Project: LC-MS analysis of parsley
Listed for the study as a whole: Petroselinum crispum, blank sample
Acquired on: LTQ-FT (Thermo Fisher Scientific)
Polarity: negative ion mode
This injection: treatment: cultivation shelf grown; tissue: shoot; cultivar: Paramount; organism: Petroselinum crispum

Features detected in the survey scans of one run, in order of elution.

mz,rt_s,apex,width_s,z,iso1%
587.322,5986,4.9e4,17,1,32
1078.769,5994,6.2e4,10,1,75
854.488,5994,4.4e4,10,1,48
794.478,5994,3.8e4,10,1,43
997.575,6006,6.2e4,33,1,61
599.411,6006,4.5e4,18,1,42
635.380,6010,3.4e4,13,1,32
480.970,6012,1.1e5,35,1,10
804.506,6017,3.7e4,23,-,-
707.438,6019,4.7e4,20,1,36
869.506,6019,2.7e4,12,1,51
821.469,6021,1.1e5,12,1,42
753.443,6021,9.4e4,18,1,42
677.406,6024,4.7e4,23,1,41
743.414,6024,2.6e4,16,1,40
271.228,6031,4.4e4,7,-,-
679.500,6035,2.9e4,16,1,36
271.228,6038,1.1e5,11,1,14
765.443,6040,3.5e4,18,1,48
529.338,6042,4.5e4,14,1,31
519.310,6042,4.3e4,11,1,24
729.443,6047,3.1e4,12,1,40
821.470,6049,2.9e4,12,1,45
412.307,6056,5.2e4,12,1,23
599.411,6056,2.3e4,12,-,-
995.560,6059,3.1e4,20,1,60
821.469,6069,3.5e4,12,1,41
797.462,6074,5.4e4,15,1,47
567.354,6074,3.3e4,12,1,28
729.443,6096,2.2e4,15,1,43
537.307,6098,8.3e4,12,1,26
871.521,6101,6.8e4,12,1,44
725.464,6106,1.1e5,25,1,37
1115.603,6106,5.4e4,20,1,70
577.339,6113,2.7e4,12,1,36
797.462,6116,7.4e4,17,1,42
795.446,6118,3.5e4,19,1,45
759.470,6118,2.4e4,15,1,52
805.475,6121,8.5e4,19,1,46
315.254,6121,2.3e4,34,1,17
848.504,6143,8.8e4,25,1,29
805.475,6152,7.8e4,12,1,43
453.271,6155,1.2e5,199,1,17
997.576,6155,4.8e4,17,1,61
495.346,6155,2.4e4,168,1,25
439.284,6157,3.5e4,165,1,25
717.397,6157,2.6e4,15,1,40
299.259,6157,2.3e4,54,1,17
443.242,6165,9.6e4,138,-,-
657.375,6165,7.0e4,15,1,32
445.239,6165,3.7e4,138,1,19
497.348,6167,2.5e4,12,1,19
901.512,6174,3.8e4,22,1,52
535.364,6174,3.1e4,12,1,30
573.324,6182,2.8e4,146,-,-
505.339,6189,5.1e4,13,1,26
495.310,6189,4.7e4,13,1,28
727.479,6194,5.8e4,20,1,42
652.386,6199,2.3e4,36,-,-
673.407,6204,2.7e4,15,1,44
807.490,6207,1.2e5,15,1,44
797.462,6207,5.8e4,10,1,36
651.382,6207,5.4e4,36,-,-
661.411,6212,7.3e4,36,1,37
470.261,6212,5.4e4,54,1,16
707.417,6215,2.8e4,41,1,46
945.625,6234,1.0e5,17,2,127
1245.836,6234,5.1e4,15,2,131
1244.828,6234,2.7e4,15,-,-
697.407,6243,4.3e4,17,1,39
607.256,6243,2.6e4,14,1,33
945.517,6251,9.0e4,29,-,-
1038.513,6251,2.2e4,34,1,37
907.545,6258,3.9e4,21,1,51
265.148,6266,4.9e4,13,-,-
946.520,6266,4.3e4,31,1,29
600.343,6266,2.2e4,124,1,24
1021.536,6269,5.4e4,31,1,55
1037.510,6269,4.5e4,34,-,-
1173.702,6269,3.0e4,30,1,68
327.291,6281,5.4e4,14,1,18
443.242,6286,2.2e4,32,1,18
695.392,6291,2.6e4,17,1,35
439.284,6296,2.9e4,32,1,22
499.364,6298,2.3e4,7,-,-
575.143,6310,9.0e4,11,-,-
774.649,6312,8.6e4,11,1,20
626.724,6312,5.5e4,11,1,22
334.863,6312,3.4e4,11,1,4
480.794,6312,3.4e4,11,1,19
920.580,6312,3.4e4,11,1,25
772.654,6312,2.7e4,11,1,26
190.928,6312,2.5e4,14,1,5
190.929,6312,2.4e4,16,1,5
554.719,6314,2.6e4,14,1,5
